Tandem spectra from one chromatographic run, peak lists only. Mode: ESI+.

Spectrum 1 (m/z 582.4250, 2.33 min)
# m/z;Int.
184.0735;0.115
506.3625;0.079
524.3728;1.000
582.4272;0.134

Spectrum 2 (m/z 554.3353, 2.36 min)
# m/z;Int.
104.1083;0.095
147.0230;0.033
203.0104;0.055
262.0822;0.033
321.0296;0.117
327.2055;0.042
355.0669;0.041
371.1000;0.041
377.0948;0.354
433.1557;0.118
487.2851;0.120
494.1758;0.049
496.3375;0.158
503.2554;0.098
536.3470;0.149
537.1956;0.452
546.3523;0.361
554.3387;1.000

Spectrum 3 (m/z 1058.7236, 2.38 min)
# m/z;Int.
524.3710;0.148
546.3499;0.082
1047.7369;0.636
1058.7233;1.000

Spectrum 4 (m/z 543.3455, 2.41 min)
# m/z;Int.
86.0982;0.008
104.1077;0.066
162.9491;0.014
240.0991;0.011
323.2240;0.007
329.2113;0.006
341.3055;0.027
343.6585;0.007
373.1970;0.006
447.2195;0.015
447.2906;0.008
459.2175;0.029
503.2414;0.016
504.8050;0.009
506.2959;0.020
506.3610;0.109
513.8088;0.047
543.3455;1.000

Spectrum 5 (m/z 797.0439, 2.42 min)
# m/z;Int.
184.0734;0.045
487.2823;0.158
506.3620;0.053
524.3714;0.729
546.3531;1.000
797.0387;0.434

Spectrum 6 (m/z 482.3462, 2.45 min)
# m/z;Int.
310.3113;0.087
341.3060;1.000
421.2714;0.094
464.3146;0.353

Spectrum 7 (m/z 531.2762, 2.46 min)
# m/z;Int.
119.0856;0.435
133.0642;0.088
161.0187;0.023
199.1102;0.018
235.1471;0.035
263.1288;0.055
307.1232;0.041
342.3088;0.032
397.2027;0.076
411.1819;0.057
428.2834;0.038
471.3030;0.027
472.3089;0.311
531.2736;1.000

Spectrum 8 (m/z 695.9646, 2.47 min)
# m/z;Int.
59.0617;0.434
104.1078;0.124
262.0816;0.060
506.2980;0.056
546.3521;0.121
554.3357;0.470
554.8359;1.000
580.5447;0.075
581.2319;0.060
636.1999;0.063
637.2844;0.047
637.3102;0.177
638.2967;0.047
654.3412;0.063
655.3182;0.048
655.3366;0.048
661.2134;0.080
695.9651;0.564

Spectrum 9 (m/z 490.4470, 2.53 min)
# m/z;Int.
83.0866;0.027
100.1138;0.240
309.2126;0.111
310.2148;0.230
328.2311;0.012
369.2347;0.029
370.2353;0.050
370.2651;0.035
391.3432;0.012
430.2646;0.030
434.1562;0.015
455.3411;0.016
473.1555;0.013
490.4494;1.000

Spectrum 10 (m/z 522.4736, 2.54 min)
# m/z;Int.
88.1136;0.355
104.1064;0.062
184.0735;0.299
321.0244;0.014
378.0974;0.043
379.0972;0.053
435.1619;0.031
449.1412;0.045
504.3391;0.090
505.2398;0.165
522.4762;1.000

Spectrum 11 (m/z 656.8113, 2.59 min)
# m/z;Int.
525.1829;0.076
526.1824;0.045
527.1882;0.094
581.2421;0.311
582.2457;0.094
583.2501;0.383
637.3060;0.926
639.3124;1.000
640.3205;0.045
654.3327;0.135
656.8104;0.309

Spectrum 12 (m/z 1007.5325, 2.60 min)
# m/z;Int.
369.2998;0.082
370.3026;0.100
581.2437;0.132
637.3058;1.000
654.3340;0.239
724.4088;0.817
947.5137;0.127
1007.5237;0.230

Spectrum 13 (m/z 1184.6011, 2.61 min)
# m/z;Int.
397.2032;0.052
531.2762;1.000
548.3027;0.127
637.3068;0.061
1184.6041;0.471

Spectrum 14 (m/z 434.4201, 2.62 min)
# m/z;Int.
88.1127;0.938
100.1112;0.047
351.2084;0.052
353.3294;0.047
381.3111;0.048
399.2719;0.050
417.2166;0.222
417.3276;0.063
417.3377;0.038
434.4207;1.000

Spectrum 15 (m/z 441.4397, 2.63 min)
# m/z;Int.
88.1126;0.506
321.2109;1.000
359.3040;0.073
381.2312;0.125
381.2505;0.250
441.4385;0.625

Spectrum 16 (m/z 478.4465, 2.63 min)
# m/z;Int.
88.1128;0.793
461.3416;0.035
461.3527;0.032
478.4524;1.000

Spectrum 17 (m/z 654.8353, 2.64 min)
# m/z;Int.
337.0248;0.054
393.0875;0.052
525.1818;0.168
581.2444;0.547
582.2490;0.130
637.3060;1.000
638.3119;0.420

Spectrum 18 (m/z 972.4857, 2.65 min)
# m/z;Int.
581.2448;0.188
637.3070;1.000
654.3341;0.369
972.4829;0.271

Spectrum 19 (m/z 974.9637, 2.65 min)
# m/z;Int.
581.2444;0.158
637.3084;1.000
638.3110;0.101
639.3130;0.075
640.3191;0.044
654.3319;0.216
659.2900;0.730
966.4506;0.047
974.9640;0.768

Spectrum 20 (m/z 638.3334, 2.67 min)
# m/z;Int.
337.0249;0.071
393.0879;0.057
394.0908;0.049
470.1214;0.045
525.1813;0.097
526.1854;0.266
581.2444;0.167
582.2479;1.000

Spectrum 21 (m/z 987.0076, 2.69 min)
# m/z;Int.
581.2383;0.171
582.2505;0.060
637.3095;1.000
638.3096;0.386
654.3323;0.168
654.3493;0.061
655.3349;0.181
659.2947;0.109
660.2852;0.065
675.2569;0.058
677.2876;0.048
678.2729;0.064
682.3648;0.870
683.3710;0.500
987.0021;0.711

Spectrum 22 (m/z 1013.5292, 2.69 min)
# m/z;Int.
376.3196;0.403
377.3242;0.365
581.2344;0.094
581.2618;0.058
637.3073;1.000
654.3340;0.275
659.2852;0.523
736.4147;0.983
893.2610;0.158
953.5328;0.110
974.9277;0.341
1013.5266;0.524

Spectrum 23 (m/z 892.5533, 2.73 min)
# m/z;Int.
104.1068;0.038
256.2657;0.621
533.2709;0.025
536.2770;0.032
554.2451;0.032
727.4453;0.030
833.4641;0.032
875.5419;0.057
879.7764;0.032
884.0479;0.102
892.5654;1.000

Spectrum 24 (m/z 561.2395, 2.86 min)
# m/z;Int.
104.1074;0.020
356.3250;0.010
501.2943;0.039
502.2989;0.220
561.2382;1.000

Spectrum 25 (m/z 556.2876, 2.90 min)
# m/z;Int.
159.0790;0.211
175.0148;0.048
231.0776;0.050
371.2284;0.053
483.1929;0.104
539.2561;1.000

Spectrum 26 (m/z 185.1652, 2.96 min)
# m/z;Int.
84.0476;0.112
84.0811;0.853
100.1087;0.041
101.0740;0.246
108.0829;0.170
123.0329;0.136
126.0878;0.314
139.1058;0.193
143.0794;0.171
185.1626;1.000

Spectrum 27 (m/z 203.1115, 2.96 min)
# m/z;Int.
82.9980;0.900
101.0102;1.000
102.0962;0.063
111.0004;0.066
143.0394;0.112
143.0543;0.770
186.1036;0.128
203.1092;0.729

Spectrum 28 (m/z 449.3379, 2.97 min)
# m/z;Int.
59.0630;0.493
367.2970;0.050
389.2563;0.307
417.1716;0.071
449.3346;1.000

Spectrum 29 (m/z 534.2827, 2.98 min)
# m/z;Int.
119.0847;0.189
120.0885;0.128
121.0895;0.049
133.0630;0.033
134.0683;0.033
219.1305;0.039
245.1076;0.024
251.0484;0.035
264.1323;0.028
321.0374;0.034
377.0946;0.037
399.2136;0.038
412.1862;0.046
414.1904;0.061
517.2490;0.069
517.3351;0.085
517.3616;0.132
534.2875;1.000

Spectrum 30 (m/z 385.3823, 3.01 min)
# m/z;Int.
102.1252;0.060
324.3261;1.000
385.3777;0.634

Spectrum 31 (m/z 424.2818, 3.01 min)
# m/z;Int.
71.0856;0.035
89.0616;0.076
133.0849;0.129
237.1500;0.235
239.1483;0.863
266.1535;0.088
323.2234;0.255
325.2882;0.108
337.2634;0.121
364.1931;0.046
407.3377;0.484
422.2641;0.060
424.2836;1.000

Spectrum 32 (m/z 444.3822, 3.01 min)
# m/z;Int.
59.0622;0.348
100.1121;0.036
309.2044;0.017
310.2155;0.056
311.2972;0.052
315.1793;0.028
315.1901;0.014
323.2280;0.112
324.2292;0.329
384.2444;0.037
384.2760;0.017
384.2854;0.015
399.2566;0.022
427.2366;0.030
427.3053;0.038
427.3775;0.026
444.3824;1.000

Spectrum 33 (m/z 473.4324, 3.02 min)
# m/z;Int.
59.0628;0.163
88.1124;1.000
309.2128;0.063
413.2685;0.237
473.4326;0.918

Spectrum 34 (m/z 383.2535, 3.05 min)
# m/z;Int.
323.2270;1.000
383.2546;0.359

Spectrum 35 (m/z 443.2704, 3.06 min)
# m/z;Int.
309.2108;0.176
323.2272;1.000
383.2487;0.210
443.2664;0.219

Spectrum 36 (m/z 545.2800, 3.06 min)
# m/z;Int.
119.0849;0.043
133.1007;0.080
183.0412;0.174
184.0683;0.060
229.0017;0.372
361.0932;0.056
379.1094;0.186
435.1706;1.000
485.2172;0.069
545.2848;0.861

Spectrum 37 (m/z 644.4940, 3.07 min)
# m/z;Int.
89.0613;0.013
114.0662;0.008
133.0852;0.040
177.1123;0.021
265.1573;0.015
265.2521;0.014
283.2689;0.014
300.2936;0.012
371.2081;0.023
415.2504;0.015
435.1696;0.020
459.2799;0.182
531.2666;0.022
545.2985;0.014
584.3856;0.009
627.3928;0.009
627.4854;0.012
644.4940;1.000

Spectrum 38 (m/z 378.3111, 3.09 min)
# m/z;Int.
89.0606;0.023
100.1151;0.029
149.0238;0.030
151.0946;0.069
201.0452;0.037
251.2438;0.017
256.9566;0.053
257.9612;0.035
279.0942;0.135
279.1452;0.018
295.1515;0.024
297.0032;0.064
343.2016;0.025
361.0905;0.020
361.2713;0.026
361.3015;0.047
361.3326;0.052
378.3075;1.000

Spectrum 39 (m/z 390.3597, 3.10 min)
# m/z;Int.
104.9924;0.049
329.2386;0.148
330.2469;1.000
355.2841;0.202
373.3200;0.138
390.3567;0.541

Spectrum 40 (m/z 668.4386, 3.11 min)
# m/z;Int.
309.2106;0.462
310.2155;0.384
323.2272;0.538
324.2311;0.468
383.2471;0.082
384.2517;0.096
607.4987;0.101
608.5003;1.000

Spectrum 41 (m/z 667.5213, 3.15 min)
# m/z;Int.
309.2108;0.195
323.2264;0.289
383.2502;0.043
607.4990;0.280
667.5203;1.000

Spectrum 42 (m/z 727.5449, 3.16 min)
# m/z;Int.
309.2101;0.123
323.2256;0.108
383.2523;0.085
443.2688;0.166
607.4987;0.151
667.5199;1.000
727.5414;0.086

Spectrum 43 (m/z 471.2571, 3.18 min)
# m/z;Int.
323.2293;0.024
327.2899;0.035
328.2928;0.312
370.1341;0.014
411.2840;0.017
413.2664;0.041
436.2892;0.182
454.2278;0.020
454.3018;0.087
471.2567;1.000

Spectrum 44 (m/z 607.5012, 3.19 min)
# m/z;Int.
323.2248;1.000
607.4982;0.735

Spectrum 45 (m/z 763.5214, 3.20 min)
# m/z;Int.
309.2110;0.152
383.2514;0.064
401.2561;0.074
419.1743;0.021
419.2244;0.088
419.3506;0.023
475.2841;0.047
479.2657;0.015
635.4921;0.104
653.5038;0.156
667.5192;0.038
690.4624;0.066
703.4236;0.016
703.4760;0.020
703.5190;0.012
705.4577;0.016
727.5446;0.212
763.5154;1.000

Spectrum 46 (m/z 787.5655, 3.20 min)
# m/z;Int.
184.0722;0.043
309.2084;0.151
383.2516;0.074
443.2064;0.046
443.2641;1.000
443.3098;0.043
635.4926;0.062
653.5060;0.055
667.5205;0.094
727.5407;0.237
787.5637;0.957

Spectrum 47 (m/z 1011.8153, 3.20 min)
# m/z;Int.
309.2105;0.042
667.5170;0.800
727.5445;0.098
1011.8130;1.000

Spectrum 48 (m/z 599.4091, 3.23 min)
# m/z;Int.
219.1747;0.669
220.1782;0.766
221.1811;0.322
582.3824;0.104
599.4085;1.000

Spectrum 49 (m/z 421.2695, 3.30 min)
# m/z;Int.
88.1137;0.120
112.9995;0.157
169.0261;1.000
198.9584;0.046
256.9644;0.105
257.0061;0.201
272.9443;0.041
300.9809;0.107
326.0426;0.126
334.2222;0.060
338.9687;0.075
360.8828;0.062
361.0745;0.047
386.3312;0.048
386.3576;0.064
421.2718;0.976

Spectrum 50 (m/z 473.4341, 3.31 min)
# m/z;Int.
59.0628;0.108
88.1132;0.663
301.1407;0.047
353.2326;0.113
413.2674;1.000
473.4320;0.581

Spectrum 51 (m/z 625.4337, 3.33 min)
# m/z;Int.
59.0655;0.035
88.1093;0.017
215.1481;0.019
223.0536;0.019
235.1547;0.020
279.1161;0.014
413.2733;0.016
453.1168;0.060
505.1729;0.029
509.1919;0.104
524.3592;0.017
563.2249;0.018
565.2040;0.095
565.2554;0.274
566.2419;0.012
580.4444;0.018
581.2505;0.049
625.4298;1.000

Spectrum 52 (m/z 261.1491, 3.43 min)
# m/z;Int.
82.9998;0.070
96.9586;0.169
98.9757;1.000
139.0071;0.045
139.9995;0.068
140.0073;0.136
140.9659;0.045
140.9852;0.091
140.9994;0.136
141.0410;0.133
149.0258;0.070
159.0317;0.506
160.0378;0.315
200.9701;0.271
201.0061;0.217
201.0651;0.163
201.1012;0.326
226.1838;0.115

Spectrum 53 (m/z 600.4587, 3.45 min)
# m/z;Int.
89.0602;0.011
133.0635;0.008
133.0852;0.024
177.0915;0.175
276.0960;0.009
415.2532;0.111
541.3270;0.032
583.4501;0.012
600.4575;1.000

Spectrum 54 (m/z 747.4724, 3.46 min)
# m/z;Int.
177.0911;0.131
178.0953;0.067
276.0992;0.182
356.3536;0.109
357.3542;0.080
382.1433;0.076
400.1466;0.051
438.1984;0.116
456.2149;0.075
506.1928;0.322
544.2480;0.067
562.2587;0.353
600.3102;0.113
618.3194;1.000
674.3843;0.394
730.4314;0.050
730.4537;0.086
747.4726;0.541

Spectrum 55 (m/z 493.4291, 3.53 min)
# m/z;Int.
102.1283;1.000
103.1326;0.279
364.1772;0.044

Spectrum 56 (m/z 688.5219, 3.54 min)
# m/z;Int.
89.0575;0.012
133.0847;0.036
149.0243;0.018
167.0326;0.014
177.1129;0.018
221.1401;0.010
285.1653;0.013
391.2841;0.057
397.2422;0.013
431.2271;0.041
483.3611;0.012
503.3054;0.192
549.2826;0.017
551.2852;0.057
653.4915;0.014
671.3456;0.090
671.4977;0.035
688.5212;1.000

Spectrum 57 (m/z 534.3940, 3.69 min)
# m/z;Int.
88.1136;0.368
143.1156;0.090
143.1548;0.035
144.1156;0.098
397.0472;0.093
419.1740;0.030
439.1177;0.043
439.1359;0.041
447.3713;0.031
474.2792;0.066
517.2070;0.027
534.3922;1.000

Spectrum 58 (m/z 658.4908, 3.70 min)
# m/z;Int.
133.0651;0.024
177.0908;0.272
459.2597;0.043
658.4905;1.000

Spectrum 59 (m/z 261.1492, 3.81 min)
# m/z;Int.
59.0620;0.197
96.9587;0.126
98.9774;0.631
99.9779;0.235
139.0079;0.201
139.9993;0.101
140.9855;0.051
141.0383;0.101
159.9698;0.216
160.0024;0.216
160.0372;0.297
191.0963;0.177
201.0475;0.242
201.0726;0.182
219.1332;0.663
261.1531;1.000

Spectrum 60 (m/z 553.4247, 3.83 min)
# m/z;Int.
59.0627;0.055
88.1111;0.014
184.0717;0.025
267.1208;0.015
321.0963;0.014
377.2065;0.018
413.2636;0.026
433.2344;0.014
476.3202;0.020
489.4667;0.034
493.2705;0.021
493.3183;0.015
500.4633;0.041
517.4286;0.021
517.4632;0.017
517.4816;0.016
535.3992;0.016
553.4177;1.000

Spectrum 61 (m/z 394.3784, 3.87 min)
# m/z;Int.
59.0626;0.462
71.0875;0.052
133.0852;0.046
149.0227;0.571
150.0257;0.926
151.0282;1.000
152.0303;0.344
167.0309;0.063
168.0377;0.094
169.0388;0.150
170.0405;0.064
195.1251;0.193
263.1479;0.047
282.1670;0.093
311.1383;0.043
334.3110;0.085
377.3248;0.271
394.3813;0.515

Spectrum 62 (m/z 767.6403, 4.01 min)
# m/z;Int.
117.0911;0.042
175.1324;0.079
233.1756;0.059
291.2166;0.041
483.3535;1.000
750.6101;0.343
767.6366;0.645

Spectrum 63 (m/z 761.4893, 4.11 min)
# m/z;Int.
179.1064;0.050
219.1747;0.960
744.4603;0.114
761.4874;1.000

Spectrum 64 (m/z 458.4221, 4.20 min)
# m/z;Int.
88.1132;1.000
155.0332;0.065
173.0421;0.056
285.1657;0.057
286.1706;0.113
397.2946;0.114
398.2957;0.578
423.3655;0.065
441.3007;0.066
458.4223;0.918

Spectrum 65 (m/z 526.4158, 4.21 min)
# m/z;Int.
133.0647;0.089
177.0907;0.774
327.1807;0.201
509.4034;0.045
526.4133;1.000

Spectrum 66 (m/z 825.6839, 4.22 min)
# m/z;Int.
175.1325;0.079
233.1752;0.062
291.2180;0.050
541.3947;1.000
808.6512;0.374
825.6776;0.752

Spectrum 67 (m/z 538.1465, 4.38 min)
# m/z;Int.
207.0316;0.538
223.0627;0.997
225.0399;0.054
281.0511;1.000
297.0817;0.106
299.0600;0.193
415.0434;0.045
503.0934;0.047
503.1184;0.069
521.1190;0.530
538.1465;0.473

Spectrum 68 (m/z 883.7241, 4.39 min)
# m/z;Int.
175.1318;0.066
233.1754;0.059
291.2170;0.043
599.4373;1.000
866.6912;0.388
883.7213;0.897

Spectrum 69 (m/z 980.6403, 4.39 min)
# m/z;Int.
133.0862;0.072
177.1108;0.053
309.2786;0.383
310.2810;0.088
327.2028;0.066
371.2278;0.067
415.2532;0.056
459.2796;0.050
476.3045;0.059
643.2917;0.050
652.4995;0.040
696.5270;0.041
974.9590;0.094
975.2834;0.039
976.1316;0.071
976.3821;0.096
976.6318;0.169
980.6345;1.000

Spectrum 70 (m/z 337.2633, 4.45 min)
# m/z;Int.
59.0636;0.390
84.0798;0.505
127.0871;0.381
149.1308;0.229
157.0117;0.329
163.0745;0.240
164.0862;0.192
194.0925;0.733
210.1674;0.436
212.1250;0.219
216.9478;0.406
236.1393;1.000
238.1528;0.406
253.1594;0.299
254.1391;0.240
254.1551;0.339
279.0909;0.565
295.2109;0.301

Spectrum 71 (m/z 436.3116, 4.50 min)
# m/z;Int.
149.0231;0.280
167.0331;0.048
279.1600;0.040
374.2748;0.061
376.2882;0.479
391.2853;0.298
436.3171;1.000

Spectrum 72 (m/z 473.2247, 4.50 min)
# m/z;Int.
147.0200;0.104
229.0019;0.047
305.0342;0.050
361.0967;0.104
413.2662;0.178
417.1593;1.000
473.2234;0.527

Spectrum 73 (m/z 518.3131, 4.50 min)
# m/z;Int.
180.9778;0.115
360.3245;0.731
376.2959;0.038
458.2766;0.048
458.3018;0.085
473.3230;0.049
518.3150;1.000

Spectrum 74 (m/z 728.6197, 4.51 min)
# m/z;Int.
149.0225;0.316
167.0328;0.104
261.1492;0.049
279.1591;0.120
391.2849;1.000
728.6143;0.045

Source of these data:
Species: Rattus norvegicus
Treatment: untrained control
Sex: Male
Time: 126 week of age
Strain: low capacity runner (LCR)
Method: RP LC-QTOF
Material: plasma
Project: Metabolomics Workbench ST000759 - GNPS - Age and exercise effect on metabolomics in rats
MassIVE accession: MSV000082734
